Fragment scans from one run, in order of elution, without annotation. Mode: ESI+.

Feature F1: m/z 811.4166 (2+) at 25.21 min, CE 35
mz = 666.0516,667.0173,680.0890,681.0437,722.6285,723.4977,728.0261,736.3155,737.0760,738.0300,788.1291,789.0652,793.1847,794.0397,801.8342,994.5103,1065.5291,1066.4978,1164.5546,1165.5249,1221.5861,1222.5479
I = 21,5,78,18,18,5,8,100,96,7,33,7,12,8,12,6,13,6,31,16,13,7

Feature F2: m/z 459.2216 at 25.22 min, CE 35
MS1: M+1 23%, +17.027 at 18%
mz = 175.2183,193.2317,211.2183,247.0943,264.8481,373.0920,397.0026,410.9229,413.2219,415.1643,417.8636,423.1278,426.5173,428.0828,430.2990,431.1684,436.5197,440.9721,442.3323,443.0137,443.9806,444.9797
I = 21,15,96,6,7,14,19,6,12,12,5,38,8,16,8,8,17,71,20,100,26,15

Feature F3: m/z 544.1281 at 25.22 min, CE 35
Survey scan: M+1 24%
mz = 197.0011,215.0641,219.1940,277.0262,294.9782,325.0210,346.1823,348.0602,365.1776,393.0746,410.9290,414.3215,428.3282,429.0060,454.0641,460.9662,490.7788,508.7623,525.8848
I = 5,12,7,2,25,3,2,55,2,12,7,3,3,4,100,12,4,7,92

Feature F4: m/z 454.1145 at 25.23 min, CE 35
mz = 170.2175,183.1868,211.0877,217.1974,219.2218,251.1638,284.9688,291.1861,305.0283,325.1385,340.1203,354.1612,379.1322,380.0888,436.0777
I = 3,4,18,3,3,93,16,22,12,100,19,2,14,55,3

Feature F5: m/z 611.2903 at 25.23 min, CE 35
mz = 174.2261,195.1490,196.1852,236.2246,237.2809,365.2080,366.2189,367.2148,368.1677,369.2167,397.2980,398.2796,399.3009,436.2175,437.2501,438.2444,448.1902,449.2178,450.2325,578.1580,579.2162,593.2011
I = 3,12,6,6,4,6,13,4,7,9,47,100,22,7,13,3,41,90,24,31,12,4

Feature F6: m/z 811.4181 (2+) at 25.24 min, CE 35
mz = 665.8074,666.4611,679.7975,680.5030,722.6397,728.1563,736.6152,737.4247,738.0321,787.8365,788.6055,793.1948,794.1105,801.7357,994.3621,1065.4565,1066.4641,1164.5609,1165.5811,1166.5696,1221.6504,1222.6775
I = 8,9,27,33,15,5,100,16,4,9,9,7,3,8,4,6,4,18,13,4,4,3

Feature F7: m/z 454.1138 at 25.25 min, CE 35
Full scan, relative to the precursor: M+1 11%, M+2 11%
mz = 170.0901,183.1673,188.1164,211.0242,217.1272,219.2622,251.0853,285.0323,291.0179,305.1612,325.0241,340.0269,379.0393,380.0386,436.1864
I = 2,4,2,16,4,2,86,13,16,12,100,20,11,60,2

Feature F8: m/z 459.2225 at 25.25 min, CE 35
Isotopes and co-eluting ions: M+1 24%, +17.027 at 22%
mz = 175.2229,211.0933,254.9708,327.1057,330.1891,343.2215,367.1417,399.1023,399.9164,403.8690,412.9743,413.6779,414.4200,416.4210,423.1744,430.2307,440.7450,441.4013,442.9521,444.0263,444.9682,450.6580
I = 9,47,8,9,7,6,7,7,5,5,12,6,6,5,11,5,29,16,100,16,13,9

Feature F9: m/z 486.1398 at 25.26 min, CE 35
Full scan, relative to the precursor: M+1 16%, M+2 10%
mz = 324.9961,348.1867,380.1795,414.1297,454.0591,454.9040,470.9083
I = 4,2,2,12,100,4,11

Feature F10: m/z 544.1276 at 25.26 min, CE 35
mz = 181.0701,197.0901,214.9553,219.2014,246.9242,277.0845,294.9453,312.8191,348.0605,393.1261,410.9676,414.1016,428.2581,428.9655,453.5300,454.1572,460.9234,472.9117,490.9117,508.1457,508.8533,525.8896
I = 3,8,19,7,3,3,41,4,58,22,11,2,4,9,5,66,20,3,4,5,11,100

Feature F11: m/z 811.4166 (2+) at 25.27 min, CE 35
mz = 666.1042,667.0851,679.8627,680.5690,722.6319,723.4150,727.7955,736.5931,737.4645,787.8942,788.6043,793.1694,794.0198,801.7437,994.4255,1065.5354,1066.5684,1164.6046,1165.6016,1166.5830,1221.6577,1222.6229
I = 12,4,30,26,11,3,4,100,17,11,13,7,4,7,4,7,3,16,8,3,6,4

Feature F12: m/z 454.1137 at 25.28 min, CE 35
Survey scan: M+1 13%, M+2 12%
mz = 183.1657,188.0904,211.0282,217.1221,219.1017,251.0976,265.1360,285.0170,291.1586,305.0849,325.0204,340.1125,379.0622,380.0655
I = 3,2,15,4,3,84,2,15,17,14,100,20,13,59

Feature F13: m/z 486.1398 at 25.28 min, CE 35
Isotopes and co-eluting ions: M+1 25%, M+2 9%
mz = 219.2052,324.9071,348.2480,380.0409,414.1427,453.9893,454.9032,470.9162
I = 2,3,3,2,9,100,2,5

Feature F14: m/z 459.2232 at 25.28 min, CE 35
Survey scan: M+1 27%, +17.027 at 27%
mz = 293.1501,294.1018,302.9622,328.7709,329.7963,344.9694,347.9279,373.0272,374.0861,399.1042,400.9163,412.9147,414.9867,415.7761,417.7689,423.1895,440.9495,442.1528,443.0191,444.1585,444.9138,450.3780
I = 4,6,7,18,5,6,6,5,9,16,7,10,5,4,7,12,50,17,100,31,8,12

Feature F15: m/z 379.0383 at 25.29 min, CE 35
mz = 309.9890,310.9943
I = 33,100

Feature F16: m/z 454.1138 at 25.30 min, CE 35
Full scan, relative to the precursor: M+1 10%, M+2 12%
mz = 177.1506,183.1533,188.1368,211.0951,217.1421,219.0887,251.0768,265.0003,285.0972,291.0285,305.1729,325.0325,340.0943,379.1545,380.0966
I = 2,3,2,13,3,2,87,2,15,18,12,100,20,13,52

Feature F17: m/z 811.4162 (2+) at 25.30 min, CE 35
mz = 665.7907,666.4115,679.8192,680.5453,722.6182,727.9260,736.6501,737.6130,787.8903,788.7382,793.1863,793.9910,801.4650,802.1362,994.5120,995.4829,1065.4601,1066.5043,1164.5250,1165.5938,1221.6229,1222.6301
I = 7,6,24,26,12,5,100,16,9,13,7,4,3,5,4,3,6,4,15,9,5,4

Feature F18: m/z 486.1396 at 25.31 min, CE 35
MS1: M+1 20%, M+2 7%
mz = 324.9248,348.1920,380.1363,414.0063,453.9885
I = 3,3,3,10,100

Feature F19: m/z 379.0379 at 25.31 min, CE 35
mz = 310.0679,310.9504
I = 40,100

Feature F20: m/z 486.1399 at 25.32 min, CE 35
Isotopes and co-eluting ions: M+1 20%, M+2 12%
mz = 219.1328,325.0194,348.1828,380.0390,414.1121,454.0026
I = 3,3,3,3,11,100

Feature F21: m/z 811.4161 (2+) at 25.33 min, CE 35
mz = 665.7840,666.5443,671.3926,680.0650,681.0439,722.6561,727.6214,736.5850,737.5017,787.8850,788.6218,793.1762,793.9751,801.6832,994.4732,1065.4658,1066.4933,1164.4976,1165.5082,1166.5157,1221.5333,1222.6003
I = 6,9,2,50,7,14,5,100,21,14,8,8,4,6,4,8,4,18,10,3,7,5

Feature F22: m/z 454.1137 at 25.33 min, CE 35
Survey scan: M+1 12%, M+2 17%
mz = 183.0191,210.9971,217.0508,219.0880,251.0503,285.0711,291.1603,305.1252,325.0548,340.0338,348.0143,378.9980,380.0540
I = 3,13,4,9,73,17,19,13,100,17,3,9,53

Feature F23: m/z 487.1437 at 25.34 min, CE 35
mz = 219.2184,220.2262,324.9870,325.9354,349.1087,381.1701,414.1217,415.1797,454.1500,455.0160,455.9431,471.9789
I = 3,2,3,4,4,4,4,8,19,100,2,4

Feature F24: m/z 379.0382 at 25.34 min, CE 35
mz = 309.9583,310.9960
I = 33,100

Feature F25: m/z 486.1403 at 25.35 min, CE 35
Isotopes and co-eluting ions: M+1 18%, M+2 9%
mz = 219.2163,324.9424,348.1555,380.1809,413.9978,454.0632
I = 4,3,4,2,10,100

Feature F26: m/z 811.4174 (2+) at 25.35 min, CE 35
mz = 666.0958,667.0505,680.0823,681.0200,722.4136,723.0880,727.7196,736.6113,737.6200,788.1446,789.0924,793.2644,794.0673,801.6877,994.4868,1065.4475,1066.4639,1164.5438,1165.5356,1166.5592,1221.5681,1222.5813
I = 11,3,45,8,7,9,4,100,17,18,3,6,4,5,3,7,5,18,9,4,7,4

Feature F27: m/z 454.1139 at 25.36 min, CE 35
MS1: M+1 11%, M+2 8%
mz = 170.1919,179.1129,183.1499,188.0436,202.1662,211.1075,217.0535,219.0919,251.0848,265.0197,285.0100,291.1151,305.0638,308.0690,324.9728,340.1471,348.0793,378.9672,380.0210,436.0794
I = 3,5,3,3,4,15,3,52,86,2,17,15,14,6,100,14,22,12,57,3

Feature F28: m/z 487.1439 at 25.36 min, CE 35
mz = 219.1770,220.2114,324.9654,326.0091,348.0858,349.1638,380.1343,381.1904,414.1444,415.1495,453.9861,454.9916,455.8232,470.9551,471.9354
I = 3,2,5,4,4,4,3,4,7,10,43,100,3,2,4

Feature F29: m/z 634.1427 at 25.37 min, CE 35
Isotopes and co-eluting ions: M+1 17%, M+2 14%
mz = 202.0116,219.1212,348.1207,380.0904,485.9542,491.8724,494.0953,525.9057,588.0192,598.2165,615.7656
I = 3,9,100,2,3,3,2,5,9,3,19

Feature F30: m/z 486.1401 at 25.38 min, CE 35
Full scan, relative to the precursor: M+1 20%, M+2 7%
mz = 219.1538,324.9189,348.1509,380.0555,414.1082,454.0434
I = 4,4,3,4,11,100

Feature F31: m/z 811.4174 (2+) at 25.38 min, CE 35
mz = 665.8742,666.5656,679.8124,680.4931,722.6671,727.8704,736.3616,737.0433,737.9659,788.1758,789.2638,793.0978,794.0341,801.7842,994.4051,1065.5316,1066.6223,1164.5814,1165.5513,1166.5712,1221.5280,1222.5608
I = 13,13,46,50,19,12,100,91,6,36,7,11,10,11,5,14,8,29,17,7,11,7

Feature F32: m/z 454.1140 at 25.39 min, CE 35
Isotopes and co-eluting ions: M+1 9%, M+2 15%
mz = 162.1911,179.0564,202.0739,211.1140,219.1952,251.1119,284.9915,290.9481,305.0746,308.1609,324.9250,330.1315,340.1032,348.1857,379.0183,380.0983,436.1656
I = 2,8,9,7,100,40,7,8,6,14,76,3,7,46,13,23,2

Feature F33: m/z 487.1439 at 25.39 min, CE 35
mz = 220.0590,325.9973,349.1584,381.1472,414.0364,414.9544,454.9817,471.9724
I = 2,3,3,3,2,9,100,3

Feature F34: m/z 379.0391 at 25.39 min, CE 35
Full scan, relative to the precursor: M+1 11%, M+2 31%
mz = 310.0047,311.0103
I = 31,100

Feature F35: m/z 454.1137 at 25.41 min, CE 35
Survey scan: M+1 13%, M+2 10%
mz = 179.1057,202.0606,211.1095,219.0777,251.0546,285.1154,291.1237,305.1657,308.0890,324.9412,339.9983,348.1737,379.0358,380.1546
I = 9,7,3,100,26,3,3,3,13,51,3,47,9,13

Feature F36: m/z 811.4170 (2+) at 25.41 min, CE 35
mz = 456.2938,665.8091,666.4308,680.1091,681.0191,722.3821,723.0933,727.6777,736.5816,737.4518,788.1506,793.2698,794.0363,802.1097,994.4897,1065.4646,1066.5171,1164.5289,1165.4851,1166.5071,1221.5237,1222.5979
I = 3,5,5,46,10,6,8,4,100,19,16,7,5,4,3,7,4,17,9,3,7,4

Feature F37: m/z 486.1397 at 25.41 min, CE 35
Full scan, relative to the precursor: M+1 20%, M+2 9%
mz = 219.1801,324.9243,348.1996,380.1174,414.1141,453.9754,454.7276,470.8498
I = 4,5,4,3,11,100,2,3

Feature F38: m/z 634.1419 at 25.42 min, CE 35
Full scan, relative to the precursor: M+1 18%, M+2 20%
mz = 202.0613,219.1434,348.1801,492.0952,525.9911,543.9045,557.9058,587.8159,598.0715,615.7432
I = 2,10,100,4,4,4,2,10,4,18

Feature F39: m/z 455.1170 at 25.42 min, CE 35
mz = 162.1328,179.0387,180.0975,202.1438,203.1216,211.1205,219.1133,220.1998,251.0462,252.1206,284.9714,291.0858,308.0640,309.1198,324.9629,325.9532,348.0872,349.0853,379.0867,380.0954,381.0773
I = 2,9,2,8,3,2,100,34,18,7,6,2,13,6,48,22,35,24,8,12,7

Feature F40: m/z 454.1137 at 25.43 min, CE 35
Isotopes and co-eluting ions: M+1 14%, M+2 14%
mz = 162.0705,179.1568,202.1533,219.0573,251.0806,308.0586,324.9302,348.1192,379.0199,380.0966
I = 3,10,7,100,12,14,44,45,8,9

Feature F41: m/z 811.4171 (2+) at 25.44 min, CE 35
mz = 665.7509,666.5026,679.8255,680.4566,722.6466,723.5650,728.1525,736.3107,737.0527,787.7903,788.5457,793.3099,793.9727,802.0901,994.4951,1065.5249,1066.5057,1164.5391,1165.5114,1166.6300,1221.5258,1222.6152
I = 8,12,34,40,18,7,6,74,100,12,20,8,6,6,4,7,6,18,14,4,7,8

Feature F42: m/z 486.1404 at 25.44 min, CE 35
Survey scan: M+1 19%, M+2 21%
mz = 219.2043,285.0255,325.0206,348.0750,380.1358,414.0909,454.0795,454.9966,470.8781
I = 5,2,5,4,5,12,100,3,6

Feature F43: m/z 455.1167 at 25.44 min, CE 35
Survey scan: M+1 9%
mz = 162.1134,179.1085,180.1963,202.0983,203.1718,219.1540,220.1975,251.1072,252.1529,273.0948,285.0660,308.0992,309.1690,324.8661,325.8982,348.1147,349.0981,379.0102,380.0054,381.1486
I = 3,8,3,6,3,100,38,15,7,2,3,12,6,43,21,35,28,5,11,6

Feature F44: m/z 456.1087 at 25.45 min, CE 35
mz = 179.0978,180.0787,202.0010,219.1524,220.1085,221.1000,251.0756,252.0762,253.1497,308.1075,309.2065,310.2141,325.0710,325.9761,326.9729,348.0912,349.1056,350.1010,380.0984,381.0624,382.1279,438.0834
I = 8,3,9,100,45,35,11,7,8,12,8,6,17,33,37,32,30,18,10,13,5,3

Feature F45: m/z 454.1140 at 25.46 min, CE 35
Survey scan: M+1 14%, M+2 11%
mz = 162.0571,179.1628,202.1568,219.0719,251.1261,308.1248,324.8882,348.1310,378.9727,380.0763
I = 3,8,6,100,12,12,39,44,7,7

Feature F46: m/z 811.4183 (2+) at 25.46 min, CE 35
mz = 665.7879,666.4956,679.7864,680.5673,722.6297,723.5292,728.0114,736.5556,737.4925,788.0623,788.9994,792.9069,793.7750,801.6751,994.3879,995.4592,1065.5931,1066.5437,1164.5005,1165.5394,1221.5273,1222.5104
I = 6,9,26,28,11,3,3,100,18,16,5,4,8,4,4,3,7,4,16,11,5,5

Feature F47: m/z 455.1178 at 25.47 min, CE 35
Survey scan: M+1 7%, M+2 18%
mz = 162.0622,179.0700,202.0585,219.1225,220.0821,251.0735,285.0485,308.0607,309.0540,324.9098,326.0435,348.1035,349.1639,378.9820,380.0360,381.0254
I = 2,9,6,100,18,12,3,14,3,47,9,38,13,7,9,3

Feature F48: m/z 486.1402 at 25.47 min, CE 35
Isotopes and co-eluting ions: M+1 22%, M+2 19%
mz = 219.0650,325.1358,348.2352,380.1460,414.0540,453.9793,454.9313,470.9074
I = 4,4,5,3,12,100,5,8

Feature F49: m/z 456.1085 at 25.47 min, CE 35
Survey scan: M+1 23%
mz = 179.0654,181.1781,202.0566,203.1265,219.1360,220.1323,221.1882,251.1278,252.1135,253.1295,308.1297,309.1305,310.1774,324.9452,325.9399,326.9097,348.0843,349.0661,350.0557,380.0452,381.0584,382.0254
I = 10,3,5,3,100,46,30,9,5,7,11,6,5,15,31,33,33,29,19,9,11,4

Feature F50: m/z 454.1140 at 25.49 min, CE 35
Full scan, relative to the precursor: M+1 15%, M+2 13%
mz = 162.0713,179.1363,202.1380,219.0533,251.0903,308.1346,324.9645,348.1368,378.8898,380.0775
I = 2,8,8,100,12,13,39,43,8,7

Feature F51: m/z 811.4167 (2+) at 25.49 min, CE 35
mz = 665.8307,666.6381,680.1229,681.0110,722.3622,723.0156,728.0931,736.3290,737.0129,737.9220,787.8467,788.5279,793.3367,794.0617,801.7676,994.4168,1065.4552,1066.5295,1164.5820,1165.5839,1166.5076,1221.5352
I = 11,15,85,18,9,13,6,95,100,6,16,23,10,7,10,8,11,6,27,15,7,12

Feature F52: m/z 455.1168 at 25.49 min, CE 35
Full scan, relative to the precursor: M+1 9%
mz = 178.9934,180.0959,202.0124,203.0527,219.1402,220.1147,251.0803,252.1904,285.0570,308.1243,309.1279,324.8847,325.9804,348.0839,349.1010,378.9969,380.0613,381.0928,437.0340
I = 9,3,7,4,100,46,13,7,2,12,8,38,27,29,33,6,13,4,2

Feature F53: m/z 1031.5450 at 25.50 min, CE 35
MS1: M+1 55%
mz = 397.1814,400.8292,413.2852,415.3161,429.6696,467.0922,470.5751,489.1675,561.4856,577.3041,618.8494,669.3604,723.2114,834.5540,865.1167,866.4061,867.5338,868.6638,869.6267,1008.4374
I = 2,4,5,100,8,2,4,3,7,22,6,3,6,4,2,8,8,8,7,8

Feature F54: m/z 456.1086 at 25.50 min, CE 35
mz = 179.1240,202.0484,204.1077,219.1292,220.1007,221.0846,251.0817,252.0462,253.0485,308.0918,309.1276,310.1943,324.9462,325.9563,326.8891,348.1308,349.1772,350.1003,380.0147,380.9681,382.1101,438.1412
I = 8,6,3,100,42,29,9,5,9,10,9,4,15,28,31,32,29,17,9,11,6,3

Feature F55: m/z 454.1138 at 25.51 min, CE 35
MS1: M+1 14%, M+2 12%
mz = 179.1351,202.1021,219.1382,251.1589,308.0979,324.8558,348.1749,378.9602,380.0642
I = 9,8,100,12,13,40,46,7,7

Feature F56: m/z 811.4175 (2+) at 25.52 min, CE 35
mz = 308.2638,665.7982,666.4185,680.0674,681.0195,722.6972,727.6717,736.3038,736.9111,737.6404,788.1662,789.0341,793.3214,794.1310,801.6931,994.4435,1065.5148,1066.5847,1164.5446,1165.5664,1221.5979,1222.6355
I = 7,15,13,97,18,22,7,87,100,33,32,10,12,6,13,8,11,7,28,22,13,6

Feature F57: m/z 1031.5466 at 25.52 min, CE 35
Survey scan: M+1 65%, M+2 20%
mz = 379.2726,413.1395,415.3325,429.0791,454.8970,501.1302,507.3714,525.3115,561.0500,577.3301,689.4815,707.6100,781.0877,863.9764,867.4380,868.2788,869.4059,886.8174,981.4880,995.4615,1012.4620,1013.3427
I = 7,9,100,5,6,7,5,7,7,29,7,4,5,4,6,4,19,10,6,8,4,6

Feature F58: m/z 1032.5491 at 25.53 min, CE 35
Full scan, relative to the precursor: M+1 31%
mz = 398.4767,415.2846,416.2190,455.2856,575.4930,578.1285,704.9636,722.9010,724.3552,726.4758,799.4210,820.2589,866.7817,867.6361,868.3136,869.0948,968.3687,974.2455,977.3420,996.5043,1000.2065,1002.9490
I = 17,100,59,9,9,12,8,13,17,9,9,12,11,8,27,17,12,26,8,8,28,15

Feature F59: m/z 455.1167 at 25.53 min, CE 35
mz = 162.0841,179.0974,180.1179,202.1653,203.0424,219.1129,220.0644,251.0503,252.0924,285.0842,308.0648,309.1516,324.9108,325.9248,348.0381,349.1076,379.0439,380.0983,381.1705,436.1967,437.1779,440.0186
I = 4,12,3,7,7,100,78,17,10,2,11,13,39,41,31,57,5,14,9,2,2,3

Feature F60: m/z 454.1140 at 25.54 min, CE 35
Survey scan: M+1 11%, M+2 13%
mz = 162.1326,179.0345,202.1617,219.1397,251.1049,273.0775,308.1207,324.8776,348.1075,378.9845,380.1053
I = 3,9,7,100,13,2,13,40,41,7,9

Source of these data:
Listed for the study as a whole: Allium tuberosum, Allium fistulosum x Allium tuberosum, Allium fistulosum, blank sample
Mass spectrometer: LTQ-FT (Thermo Fisher Scientific)
Sample: organism: Allium fistulosum; cultivar: Nissatonegi; tissue: leaf
Dataset: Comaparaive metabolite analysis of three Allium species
